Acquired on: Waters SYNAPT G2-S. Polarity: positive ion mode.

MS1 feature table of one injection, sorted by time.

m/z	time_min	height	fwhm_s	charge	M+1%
257.100	11.30	3.4e2	84	-	-
184.113	11.30	3.1e2	25	-	-
354.895	11.30	3.1e2	128	-	-
396.875	11.30	2.8e2	28	-	-
611.922	11.36	1.1e3	13	-	-
135.003	11.36	7.1e2	173	-	-
189.052	11.36	3.5e2	104	-	-
817.666	11.36	3.2e2	136	-	-
818.763	11.36	3.1e2	31	-	-
537.353	11.36	2.8e2	36	-	-
718.847	11.36	2.7e2	35	-	-
472.809	11.36	2.2e2	23	-	-
726.778	11.36	2.1e2	36	-	-
180.081	11.36	2.1e2	20	-	-
240.002	11.36	1.8e2	28	-	-
718.835	11.44	6.8e2	143	-	-
327.252	11.44	6.4e2	36	-	-
373.216	11.44	3.3e2	20	-	-
152.108	11.44	3.2e2	120	-	-
684.196	11.44	2.5e2	56	-	-
803.642	11.44	2.0e2	44	-	-
317.121	11.49	2.2e3	253	-	-
122.097	11.49	1.7e3	241	-	-
150.103	11.49	8.5e2	184	-	-
368.871	11.49	7.8e2	160	-	-
125.072	11.49	4.8e2	49	-	-
180.114	11.49	3.7e2	193	-	-
614.815	11.49	3.6e2	20	-	-
181.111	11.49	2.7e2	28	-	-
221.114	11.49	2.2e2	25	-	-
163.098	11.55	8.1e2	153	-	-
313.161	11.55	5.2e2	100	-	-
152.082	11.55	4.0e2	123	-	-
126.087	11.55	3.0e2	61	-	-
153.067	11.55	2.9e2	44	-	-
231.137	11.55	2.0e2	48	-	-
243.121	11.63	1.1e3	244	-	-
187.095	11.63	6.4e2	196	-	-
520.821	11.63	4.0e2	104	-	-
333.335	11.63	3.9e2	89	-	-
740.751	11.63	3.0e2	128	-	-
766.760	11.63	2.9e2	64	-	-
577.245	11.63	2.8e2	36	-	-
368.426	11.63	2.8e2	20	-	-
174.091	11.63	2.5e2	36	-	-
183.094	11.63	2.1e2	40	-	-
640.442	11.69	8.0e2	16	-	-
329.192	11.69	5.0e2	95	-	-
333.149	11.69	4.9e2	43	-	-
151.124	11.69	4.5e2	76	-	-
245.137	11.69	4.5e2	192	-	-
367.149	11.69	3.5e2	33	-	-
190.096	11.69	3.0e2	40	-	-
274.099	11.69	2.9e2	44	-	-
163.088	11.69	2.1e2	87	-	-
786.822	11.77	4.9e2	92	-	-
207.111	11.77	4.8e2	56	-	-
172.153	11.77	3.2e2	67	-	-
398.240	11.77	2.8e2	84	-	-
178.099	11.77	2.8e2	67	-	-
192.139	11.77	2.6e2	59	-	-
359.207	11.77	2.1e2	36	-	-
630.786	11.77	1.9e2	28	-	-
174.082	11.82	6.8e2	236	-	-
139.099	11.82	5.5e2	112	-	-
168.114	11.82	3.8e2	107	-	-
421.146	11.82	3.8e2	164	-	-
165.138	11.82	3.3e2	36	-	-
377.212	11.82	3.2e2	41	-	-
124.077	11.82	3.1e2	48	-	-
422.883	11.82	2.9e2	64	-	-
179.128	11.82	2.9e2	35	-	-
787.575	11.82	2.8e2	68	-	-
299.184	11.82	2.6e2	35	-	-
207.125	11.82	2.5e2	68	-	-
457.346	11.82	2.5e2	25	-	-
361.245	11.82	2.1e2	36	-	-
326.380	11.90	7.0e2	44	-	-
301.168	11.90	4.6e2	36	-	-
304.302	11.90	4.6e2	52	-	-
469.328	11.90	4.6e2	20	-	-
164.107	11.90	3.6e2	176	-	-
289.069	11.90	3.5e2	69	-	-
280.095	11.90	3.1e2	87	-	-
159.101	11.90	2.7e2	28	-	-
149.024	11.90	2.6e2	36	-	-
426.828	11.90	2.4e2	44	-	-
177.138	11.90	2.4e2	61	-	-
485.301	11.96	6.7e2	31	-	-
761.563	11.96	5.0e2	52	-	-
147.092	11.96	3.9e2	244	-	-
280.099	11.96	3.7e2	40	-	-
818.774	11.96	3.6e2	28	-	-
184.113	11.96	3.2e2	28	-	-
167.093	11.96	3.1e2	69	-	-
199.095	11.96	3.0e2	59	-	-
485.308	11.96	2.8e2	36	-	-
166.135	11.96	2.7e2	56	-	-
658.795	11.96	2.6e2	44	-	-
705.500	11.96	2.5e2	24	-	-
251.047	11.96	1.9e2	36	-	-
361.147	12.02	1.5e3	253	1	25
357.147	12.02	1.1e3	40	-	-
224.030	12.02	6.3e2	84	-	-
373.122	12.02	5.2e2	49	-	-
165.103	12.02	4.2e2	67	-	-
155.154	12.02	3.5e2	112	-	-
214.110	12.02	3.2e2	48	-	-
624.847	12.02	3.0e2	24	-	-
845.690	12.02	2.8e2	44	-	-
122.071	12.02	2.8e2	44	-	-
175.123	12.02	2.6e2	71	-	-
265.140	12.02	2.5e2	52	-	-
353.210	12.02	2.4e2	31	-	-
160.097	12.02	2.3e2	76	-	-
631.113	12.09	2.6e3	13	-	-
633.109	12.09	1.5e3	13	-	-
151.087	12.09	5.1e2	87	-	-
138.092	12.09	4.0e2	168	-	-
299.147	12.09	2.6e2	140	-	-
327.228	12.09	2.6e2	35	-	-
303.142	12.09	2.4e2	48	-	-
136.076	12.09	2.4e2	89	-	-
327.381	12.09	2.2e2	36	-	-
258.139	12.09	2.1e2	84	-	-
282.280	12.09	1.7e2	36	-	-
109.077	12.15	8.8e2	156	-	-
761.574	12.15	4.6e2	33	-	-
787.586	12.15	4.4e2	44	1	61
185.117	12.15	4.3e2	36	-	-
380.900	12.15	3.6e2	28	-	-
175.099	12.15	3.5e2	173	-	-
640.823	12.15	3.4e2	43	-	-
329.158	12.15	3.4e2	64	-	-
118.065	12.15	3.3e2	48	-	-
750.792	12.15	3.2e2	59	-	-
154.098	12.15	3.1e2	72	-	-
425.135	12.15	3.1e2	16	-	-
249.147	12.15	2.8e2	61	-	-
126.086	12.15	2.1e2	24	-	-
137.108	12.23	8.9e2	188	-	-
110.072	12.23	8.3e2	244	-	-
724.788	12.23	4.2e2	23	-	-
305.157	12.23	4.1e2	64	-	-
133.077	12.23	3.8e2	92	-	-
789.631	12.23	3.2e2	28	-	-
733.534	12.23	2.9e2	24	-	-
336.130	12.23	2.4e2	72	-	-
705.130	12.29	1.6e3	20	1	69
181.095	12.29	3.5e2	209	-	-
355.154	12.29	3.5e2	24	-	-
273.167	12.37	2.9e3	241	-	-
333.094	12.37	6.9e2	112	-	-
150.128	12.37	6.4e2	132	-	-
164.119	12.37	5.4e2	64	-	-
402.358	12.37	5.0e2	61	-	-
135.092	12.37	4.4e2	221	-	-
272.153	12.37	3.2e2	76	-	-
153.065	12.37	3.0e2	56	-	-
208.133	12.37	2.7e2	92	-	-
368.425	12.37	2.5e2	56	-	-
521.381	12.42	1.7e3	12	-	-
157.084	12.42	4.6e2	257	-	-
333.153	12.42	4.2e2	87	-	-
270.978	12.42	3.7e2	136	-	-
338.342	12.42	3.5e2	52	-	-
313.163	12.42	3.4e2	100	-	-
232.170	12.42	3.3e2	77	-	-
698.486	12.42	3.1e2	24	-	-
130.160	12.42	3.0e2	67	-	-
127.087	12.42	2.8e2	95	-	-
181.109	12.42	2.6e2	20	-	-
327.250	12.42	2.5e2	48	-	-
259.095	12.42	2.5e2	79	-	-
829.727	12.42	2.0e2	36	-	-
175.133	12.48	6.0e2	48	-	-
259.115	12.48	5.3e2	76	-	-
498.904	12.48	5.3e2	33	-	-
373.221	12.48	3.2e2	64	-	-
104.071	12.48	3.2e2	43	-	-
444.243	12.48	2.7e2	31	-	-
256.264	12.48	2.3e2	44	-	-
818.780	12.48	1.5e2	28	-	-
179.064	12.56	1.3e3	249	-	-
375.214	12.56	1.2e3	253	-	-
139.087	12.56	4.6e2	73	-	-
178.159	12.56	3.1e2	59	-	-
126.093	12.56	2.2e2	31	-	-
747.550	12.56	1.9e2	28	-	-
126.066	12.56	1.6e2	35	-	-
546.826	12.62	3.2e2	31	-	-
162.128	12.62	3.0e2	56	-	-
279.192	12.62	2.7e2	40	-	-
377.206	12.62	2.5e2	40	-	-
207.097	12.62	2.4e2	31	-	-
271.114	12.62	2.4e2	71	-	-
231.098	12.62	2.3e2	40	-	-
192.175	12.62	2.2e2	36	-	-
181.135	12.62	1.8e2	31	-	-
701.408	12.70	2.3e3	16	-	-
663.454	12.70	1.1e3	16	-	-
150.977	12.70	5.4e2	115	-	-
287.147	12.70	4.2e2	64	-	-
111.067	12.70	3.3e2	44	-	-
184.111	12.70	2.8e2	64	-	-
217.145	12.70	2.1e2	76	-	-
160.087	12.70	1.9e2	40	-	-
123.092	12.75	1.7e3	241	-	-
612.186	12.75	5.0e2	33	-	-
108.082	12.75	4.8e2	67	-	-
177.114	12.75	4.6e2	269	-	-
114.092	12.75	4.0e2	88	-	-
227.126	12.75	3.7e2	44	-	-
413.323	12.75	2.2e2	28	-	-
262.115	12.75	2.2e2	23	-	-
191.105	12.75	2.1e2	51	-	-
221.114	12.75	2.1e2	33	-	-
213.110	12.83	1.6e3	241	-	-
199.181	12.83	1.3e3	261	-	-
111.092	12.83	9.9e2	212	-	-
331.209	12.83	7.7e2	60	-	-
381.111	12.83	6.8e2	24	-	-
153.103	12.83	4.3e2	48	-	-
337.235	12.83	3.9e2	105	-	-
189.052	12.83	3.8e2	80	-	-
178.135	12.83	3.8e2	48	-	-
167.118	12.83	3.8e2	173	-	-
190.098	12.83	3.7e2	28	-	-
302.079	12.83	3.3e2	64	-	-
190.134	12.83	3.1e2	61	-	-
293.172	12.83	2.7e2	67	-	-
359.205	12.83	2.7e2	31	-	-
154.098	12.83	2.5e2	40	-	-
401.142	12.83	2.4e2	44	-	-
395.242	12.83	2.1e2	63	-	-
125.108	12.89	1.6e3	216	-	-
138.103	12.89	1.1e3	201	-	-
136.088	12.89	6.4e2	48	-	-
221.076	12.89	4.4e2	32	-	-
148.113	12.89	4.3e2	168	-	-
224.029	12.89	3.4e2	28	-	-
336.837	12.89	3.2e2	28	-	-
141.103	12.89	2.8e2	59	-	-
251.046	12.89	2.8e2	33	-	-
360.362	12.89	2.7e2	28	-	-
180.103	12.89	2.5e2	92	-	-
203.130	12.89	2.4e2	23	-	-
465.171	12.89	2.3e2	31	-	-
113.072	12.89	2.3e2	23	-	-
109.077	12.95	7.5e2	35	-	-
449.200	12.95	6.0e2	15	-	-
204.124	12.95	4.4e2	28	-	-
284.331	12.95	3.3e2	87	-	-
271.151	13.03	9.3e2	233	-	-
301.140	13.03	5.6e2	69	-	-
705.514	13.03	3.7e2	44	-	-
377.177	13.03	2.5e2	36	-	-
258.280	13.08	6.2e2	28	-	-
355.281	13.08	5.9e2	44	-	-
150.092	13.08	3.6e2	72	-	-
817.670	13.08	3.3e2	36	-	-
318.124	13.08	2.8e2	64	-	-
167.090	13.08	2.8e2	20	-	-
325.270	13.08	2.6e2	28	-	-
241.177	13.08	2.4e2	25	-	-
102.128	13.16	3.5e3	17	-	-
234.894	13.16	1.1e3	17	-	-
384.844	13.16	8.7e2	17	-	-
405.171	13.16	8.4e2	45	-	-
354.284	13.16	8.1e2	165	-	-
831.685	13.16	6.3e2	44	1	48
264.845	13.16	5.5e2	17	-	-
285.130	13.16	4.9e2	81	-	-
421.230	13.16	3.6e2	76	-	-
522.818	13.16	3.4e2	33	-	-
273.131	13.16	3.2e2	115	-	-
766.765	13.16	3.0e2	20	-	-
514.875	13.22	3.2e3	17	-	-
122.925	13.22	3.0e3	17	-	-
462.861	13.22	3.0e3	17	-	-
106.951	13.22	2.9e3	20	-	-
232.897	13.22	2.6e3	21	-	-
174.938	13.22	2.4e3	20	-	-
105.955	13.22	2.1e3	33	-	-
368.871	13.22	1.8e3	20	-	-
352.897	13.22	1.8e3	20	-	-
216.923	13.22	1.6e3	28	-	-
436.858	13.22	1.5e3	17	-	-
420.885	13.22	1.4e3	25	-	-
326.887	13.22	1.4e3	13	-	-
146.981	13.22	1.3e3	160	-	-
248.871	13.22	1.3e3	33	-	-
478.837	13.22	1.2e3	13	-	-
410.848	13.22	1.0e3	17	-	-
190.913	13.22	9.9e2	25	-	-
370.868	13.22	9.0e2	13	-	-
271.188	13.22	8.4e2	115	-	-
231.122	13.22	8.3e2	25	-	-
438.855	13.22	8.1e2	17	-	-
112.896	13.22	7.9e2	148	-	-
546.822	13.22	7.8e2	25	-	-
123.941	13.22	7.5e2	36	-	-
452.831	13.22	7.4e2	17	-	-
614.808	13.22	7.4e2	13	-	-
139.915	13.22	7.0e2	41	-	-
520.819	13.22	6.8e2	25	-	-
479.849	13.22	6.8e2	17	-	-
290.075	13.22	6.7e2	56	-	-
588.807	13.22	6.5e2	21	-	-
740.754	13.22	6.3e2	25	-	-
386.843	13.22	5.5e2	25	-	-
395.891	13.22	5.4e2	13	-	-
698.774	13.22	5.4e2	13	-	-
454.831	13.22	4.5e2	28	-	-
550.628	13.22	4.4e2	120	-	-
167.080	13.22	4.1e2	61	-	-
114.894	13.22	3.8e2	92	-	-
153.114	13.22	3.5e2	181	-	-
429.317	13.22	3.5e2	53	-	-
283.225	13.22	3.5e2	132	-	-
292.072	13.22	3.2e2	99	-	-
190.108	13.22	3.2e2	17	-	-
489.192	13.22	3.0e2	24	-	-
566.887	13.30	3.9e3	12	-	-
194.118	13.30	3.3e3	20	1	19
702.862	13.30	3.1e3	12	-	-
144.983	13.30	2.2e3	140	-	-
758.221	13.30	2.2e3	12	-	-
467.204	13.30	2.0e3	12	-	-
158.097	13.30	1.7e3	15	-	-
107.967	13.30	7.0e2	40	-	-
243.942	13.30	6.8e2	17	-	-
178.123	13.30	5.7e2	60	-	-
134.072	13.30	4.5e2	152	-	-
398.239	13.30	3.8e2	32	-	-
435.167	13.30	2.5e2	32	-	-
165.114	13.36	2.2e3	24	-	-
271.167	13.36	2.1e3	12	-	-
121.040	13.36	1.1e3	20	-	-
182.962	13.42	3.6e3	12	-	-
137.965	13.42	3.1e3	16	-	-
138.973	13.42	2.2e3	12	-	-
112.967	13.42	2.0e3	20	-	-
143.981	13.42	1.6e3	12	-	-
133.064	13.42	1.5e3	15	-	-
125.964	13.42	1.5e3	16	-	-
160.949	13.42	1.4e3	12	-	-
140.962	13.42	1.3e3	12	-	-
110.009	13.42	1.3e3	20	-	-
116.975	13.42	1.2e3	36	-	-
183.963	13.42	9.3e2	12	-	-
119.958	13.42	8.1e2	16	-	-
243.884	13.42	7.9e2	20	-	-
133.930	13.50	3.1e3	16	-	-
108.962	13.50	2.4e3	16	-	-
184.885	13.50	2.4e3	13	-	-
156.890	13.50	2.3e3	13	-	-
241.884	13.50	2.0e3	13	-	-
122.964	13.50	1.7e3	20	-	-
213.889	13.50	1.5e3	16	-	-
197.917	13.50	1.4e3	13	-	-
225.912	13.50	6.7e2	13	-	-
113.941	13.50	5.6e2	28	-	-
154.967	13.50	5.5e2	20	-	-
140.987	13.50	4.4e2	31	-	-
258.864	13.50	4.3e2	28	-	-
138.964	13.55	6.0e2	36	-	-
139.964	13.55	5.0e2	36	-	-
154.991	13.55	2.3e2	23	-	-
112.979	13.63	3.9e2	47	-	-
269.906	13.63	3.9e2	16	-	-
110.978	13.63	2.5e2	49	-	-
287.098	13.63	1.6e2	20	-	-
111.969	13.69	1.6e3	36	-	-
160.964	13.69	6.0e2	36	-	-
115.979	13.69	5.4e2	33	-	-
127.979	13.69	5.2e2	33	-	-
347.814	13.69	5.0e2	20	-	-
311.835	13.69	2.5e2	36	-	-
219.898	13.77	7.8e2	36	-	-
217.860	13.77	5.2e2	59	-	-
192.921	13.77	4.8e2	44	-	-
242.983	13.77	1.9e2	24	-	-
221.163	13.77	1.7e2	36	-	-
186.957	13.77	1.7e2	47	-	-
158.962	13.83	3.1e3	55	-	-
262.857	13.83	2.1e3	43	-	-
172.977	13.83	1.9e3	44	-	-
201.887	13.83	1.4e3	52	-	-
135.993	13.83	9.2e2	47	-	-
303.884	13.83	7.9e2	28	-	-
290.858	13.83	7.9e2	44	-	-
209.944	13.83	7.7e2	23	-	-
295.835	13.83	7.7e2	24	-	-
218.867	13.83	7.6e2	55	-	-
258.887	13.83	6.8e2	31	-	-
110.961	13.83	6.0e2	60	-	-
151.947	13.83	5.7e2	23	-	-
136.463	13.83	4.5e2	28	-	-
210.408	13.83	4.0e2	36	-	-
